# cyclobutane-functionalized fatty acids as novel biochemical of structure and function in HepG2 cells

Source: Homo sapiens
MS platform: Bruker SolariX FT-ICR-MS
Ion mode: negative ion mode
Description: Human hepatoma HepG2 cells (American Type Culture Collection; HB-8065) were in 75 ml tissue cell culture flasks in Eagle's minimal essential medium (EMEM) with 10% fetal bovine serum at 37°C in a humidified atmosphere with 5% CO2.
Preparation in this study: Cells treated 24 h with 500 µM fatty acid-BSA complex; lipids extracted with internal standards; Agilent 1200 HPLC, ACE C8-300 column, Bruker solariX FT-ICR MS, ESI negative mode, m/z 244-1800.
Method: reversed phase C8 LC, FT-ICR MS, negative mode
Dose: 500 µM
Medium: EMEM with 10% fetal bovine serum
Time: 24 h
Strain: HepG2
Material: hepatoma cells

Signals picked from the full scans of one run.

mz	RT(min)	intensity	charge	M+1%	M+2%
945.720	27.91	1.5e5	-	-	-
829.557	27.91	1.2e5	-	-	-
372.285	27.92	8.4e4	-	-	-
1567.199	27.94	1.2e5	-	-	-
812.522	27.94	1.1e5	-	-	-
919.759	27.95	1.1e5	-	-	-
1490.038	27.95	1.1e5	1	101	-
1451.020	27.97	1.1e5	-	-	-
359.265	27.98	8.0e4	-	-	-
143.715	27.98	7.6e4	-	-	-
649.596	28.00	7.1e4	-	-	-
1671.257	28.01	1.4e5	-	-	-
776.544	28.03	1.0e5	-	-	-
767.524	28.03	9.7e4	-	-	-
947.706	28.04	1.1e5	-	-	-
324.952	28.04	1.1e5	-	-	-
971.790	28.04	9.3e4	-	-	-
473.908	28.04	8.7e4	-	-	-
1653.235	28.04	8.6e4	-	-	-
1624.258	28.06	1.6e5	-	-	-
718.566	28.06	1.4e5	1	72	-
963.738	28.06	1.0e5	-	-	-
973.732	28.06	8.5e4	-	-	-
814.540	28.06	8.3e4	-	-	-
922.778	28.07	1.3e5	-	-	-
307.272	28.07	1.3e5	3	72	-
752.542	28.07	9.9e4	-	-	-
922.726	28.09	1.4e5	-	-	-
974.809	28.09	1.3e5	-	-	-
788.526	28.09	1.3e5	-	-	-
827.083	28.10	1.5e5	-	-	-
1017.800	28.10	1.1e5	-	-	-
1025.804	28.12	1.1e5	-	-	-
827.541	28.12	9.5e4	-	-	-
315.273	28.13	1.0e5	-	-	-
907.733	28.15	1.1e5	-	-	-
781.515	28.15	1.1e5	-	-	-
323.946	28.15	7.8e4	-	-	-
962.736	28.16	1.5e5	-	-	-
965.756	28.16	9.4e4	-	-	-
306.600	28.16	8.0e4	-	-	-
1143.763	28.18	1.2e5	-	-	-
962.780	28.19	1.7e5	-	-	-
671.067	28.19	1.4e5	-	-	-
1369.055	28.21	1.3e5	-	-	-
743.524	28.21	9.4e4	-	-	-
964.752	28.25	1.5e5	-	-	-
778.556	28.25	1.4e5	-	-	-
1366.037	28.25	1.2e5	-	-	-
973.822	28.25	9.2e4	-	-	-
324.618	28.27	1.5e5	-	-	-
948.808	28.27	1.0e5	-	-	-
473.908	28.28	8.8e4	-	-	-
316.614	28.30	6.9e4	-	-	-
779.559	28.34	8.0e4	-	-	-
758.552	28.37	1.2e5	-	-	-
877.681	28.46	6.8e4	-	-	-
296.593	28.49	7.5e4	-	-	-
443.878	28.51	1.1e5	-	-	-
444.380	28.55	6.3e4	-	-	-
945.747	28.63	1.3e5	-	-	-
987.792	28.66	1.0e5	-	-	-
806.571	28.69	1.6e5	-	-	-
325.289	28.69	6.4e4	-	-	-
1544.308	28.70	1.3e5	-	-	-
904.698	28.73	1.5e5	-	-	-
849.695	28.73	1.5e5	-	-	-
1547.301	28.73	1.3e5	-	-	-
928.742	28.73	1.1e5	-	-	-
826.539	28.73	1.0e5	-	-	-
1004.825	28.76	1.6e5	-	-	-
258.858	28.76	5.6e4	-	-	-
978.809	28.77	1.2e5	-	-	-
990.810	28.77	1.2e5	-	-	-
766.520	28.77	1.2e5	-	-	-
953.750	28.77	1.1e5	-	-	-
759.555	28.77	1.1e5	-	-	-
732.537	28.77	9.9e4	-	-	-
720.528	28.77	9.8e4	-	-	-
1270.991	28.85	1.3e5	1	101	-
1326.044	28.86	1.6e5	-	-	-
751.514	28.86	1.3e5	-	-	-
922.751	28.88	1.3e5	-	-	-
745.541	28.89	1.2e5	-	-	-
827.082	28.91	1.2e5	-	-	-
671.067	28.91	1.1e5	-	-	-
1145.777	28.91	9.0e4	-	-	-
904.699	28.91	8.0e4	-	-	-
1620.328	28.95	1.1e5	-	-	-
851.711	29.07	1.2e5	-	-	-
648.685	29.07	7.7e4	-	-	-
1302.039	29.12	1.5e5	-	-	-
766.520	29.16	1.3e5	-	-	-
1327.049	29.18	1.3e5	-	-	-
975.794	29.18	1.1e5	-	-	-
826.538	29.21	1.1e5	-	-	-
649.139	29.21	6.2e4	-	-	-
1174.942	29.22	8.2e4	-	-	-
904.697	29.24	1.2e5	-	-	-
1031.849	29.25	1.1e5	-	-	-
716.507	29.28	7.3e4	-	-	-
905.755	29.31	1.6e5	-	-	-
1251.979	29.31	1.5e5	1	86	-
742.521	29.37	1.2e5	-	-	-
827.082	29.39	1.1e5	-	-	-
904.697	29.43	1.2e5	-	-	-
258.858	29.46	6.1e4	-	-	-
826.538	29.49	7.6e4	-	-	-
807.574	29.54	1.3e5	-	-	-
989.771	29.57	1.4e5	-	-	-
671.067	29.63	1.3e5	-	-	-
716.507	29.69	1.0e5	-	-	-
987.755	29.72	8.3e4	-	-	-
1047.859	29.76	1.1e5	-	-	-
766.520	29.78	1.2e5	-	-	-
1284.035	29.79	1.1e5	-	-	-
776.544	29.79	8.4e4	-	-	-
1259.023	29.89	1.3e5	-	-	-
827.081	29.89	1.0e5	-	-	-
459.196	29.92	7.2e4	-	-	-
804.547	29.95	8.8e4	-	-	-
829.557	30.03	1.0e5	-	-	-
744.536	30.04	7.9e4	-	-	-
671.067	30.07	1.1e5	-	-	-
826.537	30.19	1.1e5	-	-	-
742.522	30.21	1.4e5	-	-	-
1032.636	30.22	1.3e5	-	-	-
740.506	30.22	7.3e4	-	-	-
459.196	30.31	9.1e4	-	-	-
258.858	30.33	7.0e4	-	-	-
671.067	30.39	9.8e4	-	-	-
947.762	30.42	9.7e4	-	-	-
716.506	30.46	8.8e4	-	-	-
766.520	30.54	1.1e5	-	-	-
772.567	30.55	8.5e4	-	-	-
829.556	30.58	1.2e5	-	-	-
776.543	30.63	1.0e5	-	-	-
742.522	30.69	1.3e5	-	-	-
798.581	30.81	1.1e5	-	-	-
793.514	30.82	1.6e5	-	-	-
852.553	30.85	8.4e4	-	-	-
258.858	30.87	7.3e4	-	-	-
798.580	30.99	1.2e5	-	-	-
826.537	31.03	1.1e5	-	-	-
776.543	31.06	8.7e4	-	-	-
827.082	31.09	1.2e5	-	-	-
459.196	31.11	8.4e4	-	-	-
826.537	31.17	7.4e4	-	-	-
829.557	31.18	1.4e5	-	-	-
671.066	31.29	8.2e4	-	-	-
766.520	31.33	1.3e5	-	-	-
742.519	31.33	1.3e5	-	-	-
459.196	31.33	7.8e4	-	-	-
827.083	31.36	1.0e5	-	-	-
981.098	31.38	9.8e4	-	-	-
804.545	31.45	1.5e5	-	-	-
258.858	31.59	8.3e4	-	-	-
459.196	31.72	1.0e5	-	-	-
719.527	31.81	1.1e5	-	-	-
742.521	31.84	1.2e5	-	-	-
804.546	31.89	9.9e4	-	-	-
829.556	31.95	1.3e5	-	-	-
718.523	32.08	1.5e5	-	-	-
742.521	32.10	1.1e5	-	-	-
776.545	32.14	1.0e5	-	-	-
794.519	32.21	1.0e5	-	-	-
827.081	32.26	1.1e5	-	-	-
671.067	32.29	1.2e5	-	-	-
852.552	32.35	6.5e4	-	-	-
981.098	32.50	9.7e4	-	-	-
819.529	32.59	1.3e5	-	-	-
766.519	32.65	7.8e4	-	-	-
752.518	32.69	7.3e4	-	-	-
807.573	32.72	8.7e4	-	-	-
742.522	32.77	9.6e4	-	-	-
827.082	32.80	1.2e5	-	-	-
459.196	32.81	8.7e4	-	-	-
826.538	32.86	9.8e4	-	-	-
804.545	32.90	1.3e5	-	-	-
794.518	32.90	1.1e5	-	-	-
981.098	32.98	1.4e5	-	-	-
649.409	32.99	5.9e4	-	-	-
804.545	33.05	1.1e5	-	-	-
459.196	33.14	8.7e4	-	-	-
671.067	33.17	1.4e5	-	-	-
742.521	33.20	1.0e5	-	-	-
981.099	33.25	1.1e5	-	-	-
804.545	33.29	1.1e5	-	-	-
844.509	33.34	1.0e5	-	-	-
794.518	33.34	8.5e4	-	-	-
819.528	33.58	1.3e5	-	-	-
844.509	33.59	1.1e5	-	-	-
459.196	33.61	9.1e4	-	-	-
718.523	33.73	1.2e5	-	-	-
671.067	33.80	1.4e5	-	-	-
819.529	33.82	1.5e5	-	-	-
981.097	33.88	1.0e5	-	-	-
827.083	33.91	1.2e5	-	-	-
1163.704	34.04	1.1e5	-	-	-
671.067	34.24	1.4e5	-	-	-
